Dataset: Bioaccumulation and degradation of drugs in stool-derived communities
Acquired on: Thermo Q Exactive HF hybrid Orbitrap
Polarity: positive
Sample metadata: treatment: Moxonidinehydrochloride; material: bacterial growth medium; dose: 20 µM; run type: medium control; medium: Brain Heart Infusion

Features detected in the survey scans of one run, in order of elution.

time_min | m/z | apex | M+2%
0.55 | 152.0343 | 1.5e6 | -
0.55 | 243.1704 | 1.1e6 | -
0.55 | 233.9883 | 8.5e5 | -
0.55 | 116.0821 | 8.1e5 | -
0.55 | 126.0915 | 7.4e5 | -
0.55 | 258.1450 | 7.2e5 | -
0.55 | 223.1078 | 5.9e5 | -
0.55 | 267.1341 | 5.7e5 | -
0.55 | 273.1446 | 5.4e5 | -
0.55 | 200.0919 | 5.3e5 | -
0.55 | 136.0619 | 5.2e5 | -
0.55 | 241.1184 | 3.4e5 | -
0.55 | 277.1550 | 3.2e5 | -
0.55 | 117.0060 | 4.4e6 | -
0.55 | 196.9567 | 4.0e6 | -
0.55 | 217.9773 | 3.4e6 | -
0.55 | 175.9828 | 2.9e6 | -
0.55 | 319.1864 | 2.7e6 | -
0.55 | 301.2124 | 1.9e6 | -
0.55 | 453.3073 | 1.8e6 | -
0.55 | 176.9507 | 1.5e6 | -
0.55 | 199.1442 | 1.4e6 | -
0.55 | 241.0271 | 1.3e6 | -
0.55 | 194.1289 | 1.2e6 | -
0.55 | 398.2649 | 9.7e5 | -
0.55 | 402.0750 | 9.0e5 | -
0.55 | 198.1126 | 8.4e5 | -
0.55 | 206.1290 | 8.2e5 | -
0.55 | 300.2018 | 8.0e5 | -
0.55 | 256.1755 | 7.7e5 | -
0.55 | 308.1341 | 6.8e5 | -
0.55 | 239.1490 | 6.1e5 | -
0.55 | 406.1954 | 6.0e5 | -
0.55 | 439.2915 | 5.7e5 | -
0.55 | 213.1234 | 5.1e5 | -
0.55 | 410.1713 | 3.7e5 | -
0.56 | 134.9563 | 2.1e6 | -
0.56 | 112.0759 | 1.8e6 | -
0.56 | 212.0918 | 1.5e6 | -
0.56 | 232.0639 | 1.2e6 | -
0.56 | 269.1860 | 6.2e5 | -
0.56 | 324.1919 | 5.7e5 | -
0.57 | 135.4995 | 3.9e6 | -
0.57 | 147.0074 | 3.8e6 | -
0.57 | 324.8763 | 1.9e6 | -
0.57 | 152.1071 | 8.5e5 | -
0.57 | 182.0813 | 8.1e5 | -
0.57 | 365.9030 | 3.4e6 | -
0.57 | 62.0190 | 3.0e6 | -
0.57 | 221.9732 | 2.8e6 | -
0.57 | 158.0635 | 2.5e6 | -
0.57 | 223.9684 | 1.5e6 | -
0.58 | 402.8904 | 3.6e6 | -
0.58 | 97.0400 | 2.8e6 | -
0.58 | 65.9941 | 2.4e6 | -
0.59 | 145.9858 | 4.4e6 | -
0.59 | 81.0040 | 2.3e6 | -
0.59 | 83.0166 | 1.9e6 | -
0.59 | 165.5012 | 3.0e6 | -
0.59 | 274.1838 | 1.5e6 | -
0.59 | 64.2395 | 1.1e6 | -
0.60 | 63.0070 | 3.1e6 | -
0.60 | 161.0268 | 2.5e6 | -
0.60 | 246.9312 | 2.0e6 | -
0.60 | 62.9905 | 3.2e6 | -
0.60 | 248.0280 | 2.9e6 | -
0.60 | 260.9559 | 2.1e6 | -
0.61 | 81.0140 | 3.2e6 | -
0.61 | 157.5885 | 1.7e6 | -
0.64 | 115.0504 | 2.7e6 | -
0.64 | 157.0450 | 2.5e6 | -
0.64 | 145.4895 | 1.3e6 | -
0.64 | 124.0758 | 3.5e6 | -
0.64 | 134.9564 | 2.0e6 | -
0.64 | 168.1019 | 1.8e6 | -
0.65 | 146.0601 | 3.1e6 | -
0.65 | 273.1809 | 2.2e6 | -
0.65 | 453.3069 | 1.6e6 | -
0.65 | 292.1035 | 1.5e6 | -
0.65 | 154.0863 | 4.3e6 | -
0.65 | 162.0775 | 3.0e6 | -
0.65 | 255.9631 | 2.0e6 | -
0.65 | 275.1601 | 1.0e6 | -
0.66 | 160.0969 | 2.9e6 | -
0.66 | 186.0761 | 1.6e6 | -
0.66 | 439.2916 | 1.2e6 | -
0.66 | 324.8763 | 1.1e6 | -
0.67 | 339.1374 | 2.9e6 | -
0.67 | 204.1232 | 1.9e6 | -
0.67 | 336.1667 | 1.4e6 | -
0.67 | 301.1182 | 1.3e6 | -
0.67 | 186.1123 | 9.2e5 | -
0.68 | 259.1653 | 1.6e6 | -
0.68 | 104.0709 | 1.5e6 | -
0.68 | 233.0955 | 1.1e6 | -
0.68 | 283.1053 | 8.0e5 | -
0.68 | 149.0235 | 7.9e5 | -
0.68 | 236.0951 | 7.8e5 | -
0.69 | 305.1707 | 3.5e6 | -
0.69 | 138.0914 | 3.3e6 | -
0.69 | 108.0447 | 2.3e6 | -
0.69 | 217.9773 | 2.1e6 | -
0.69 | 421.2443 | 1.4e6 | -
0.69 | 370.2337 | 1.1e6 | -
0.69 | 164.0931 | 7.3e5 | -
0.69 | 220.9763 | 2.1e6 | -
0.70 | 147.0074 | 2.0e6 | -
0.70 | 204.0867 | 1.1e6 | -
0.70 | 176.9507 | 9.6e5 | -
0.70 | 328.2231 | 5.4e5 | -
0.71 | 149.0710 | 3.0e6 | -
0.71 | 128.5139 | 2.8e6 | -
0.71 | 117.0059 | 2.5e6 | -
0.71 | 229.1547 | 2.0e6 | -
0.71 | 200.1112 | 7.2e5 | -
0.71 | 284.1969 | 6.4e5 | -
0.71 | 299.0325 | 6.1e5 | -
0.71 | 292.0301 | 5.8e5 | -
0.71 | 441.9993 | 4.3e5 | -
0.71 | 207.1856 | 2.2e6 | -
0.71 | 221.9679 | 1.2e6 | -
0.71 | 241.0821 | 7.6e5 | -
0.71 | 108.0008 | 6.5e5 | -
0.71 | 122.0437 | 5.0e5 | -
0.71 | 189.1024 | 3.8e5 | -
0.72 | 139.9880 | 1.3e6 | -
0.72 | 209.9439 | 7.6e5 | -
0.72 | 228.1424 | 6.7e5 | -
0.72 | 260.9994 | 5.7e5 | -
0.72 | 201.9757 | 5.5e5 | -
0.72 | 309.1453 | 4.4e5 | -
0.73 | 128.0708 | 2.2e6 | -
0.73 | 199.9753 | 1.2e6 | -
0.73 | 122.0966 | 3.6e6 | -
0.73 | 168.0632 | 2.6e6 | -
0.73 | 208.0970 | 1.6e6 | -
0.73 | 177.1023 | 6.0e5 | -
0.73 | 278.0144 | 4.4e5 | -
0.73 | 537.5354 | 3.9e5 | -
0.73 | 241.0270 | 3.8e5 | -
0.74 | 173.1285 | 4.5e6 | -
0.74 | 241.1699 | 1.6e6 | -
0.74 | 201.1234 | 1.6e6 | -
0.74 | 213.1024 | 1.5e6 | -
0.74 | 309.1558 | 1.3e6 | -
0.74 | 331.9153 | 1.2e6 | -
0.74 | 263.9988 | 1.0e6 | -
0.74 | 342.0747 | 8.5e5 | -
0.74 | 228.1577 | 7.5e5 | -
0.74 | 368.9026 | 7.5e5 | -
0.74 | 237.1234 | 7.0e5 | -
0.74 | 143.0816 | 5.8e5 | -
0.74 | 301.1759 | 5.7e5 | -
0.74 | 122.0602 | 5.5e5 | -
0.74 | 296.0692 | 5.3e5 | -
0.74 | 282.1447 | 4.5e5 | -
0.74 | 270.1813 | 4.4e5 | -
0.74 | 169.9774 | 4.4e5 | -
0.74 | 387.2032 | 3.7e5 | -
0.74 | 512.2588 | 3.6e5 | -
0.74 | 211.1442 | 3.3e5 | -
0.75 | 114.0552 | 2.1e6 | -
0.75 | 198.1127 | 9.7e5 | -
0.75 | 301.0483 | 7.7e5 | -
0.75 | 132.0657 | 7.0e5 | -
0.75 | 163.0866 | 4.9e5 | -
0.75 | 296.0329 | 4.7e5 | -
0.75 | 227.0114 | 4.6e5 | -
0.75 | 156.0656 | 3.6e6 | -
0.75 | 146.9804 | 3.2e6 | -
0.75 | 174.0762 | 2.1e6 | -
0.75 | 296.1353 | 8.6e5 | -
0.75 | 223.9885 | 7.3e5 | -
0.75 | 218.9757 | 5.6e5 | -
0.75 | 97.0400 | 4.9e5 | -
0.75 | 176.1182 | 3.5e5 | -
0.76 | 511.2556 | 1.2e6 | -
0.76 | 439.1324 | 5.0e5 | -
0.76 | 210.0763 | 3.6e5 | -
0.77 | 159.1129 | 1.3e6 | -
0.77 | 291.1343 | 7.3e5 | -
0.77 | 212.0918 | 5.9e5 | -
0.77 | 110.0203 | 4.5e6 | -
0.77 | 227.1543 | 3.4e6 | -
0.77 | 186.9811 | 1.5e6 | -
0.77 | 291.1551 | 1.4e6 | -
0.77 | 261.1446 | 8.6e5 | -
0.77 | 89.5072 | 6.0e5 | -
0.77 | 221.9734 | 4.5e5 | -
0.77 | 110.5220 | 4.5e5 | -
0.78 | 247.1076 | 9.1e5 | -
0.78 | 287.8890 | 8.9e5 | -
0.78 | 358.0569 | 8.6e5 | -
0.78 | 111.0205 | 8.6e5 | -
0.78 | 252.1233 | 7.7e5 | -
0.78 | 345.0792 | 4.2e5 | -
0.78 | 339.1552 | 3.7e5 | -
0.79 | 205.1701 | 4.0e6 | -
0.79 | 138.9954 | 2.7e6 | -
0.79 | 158.0813 | 2.0e6 | -
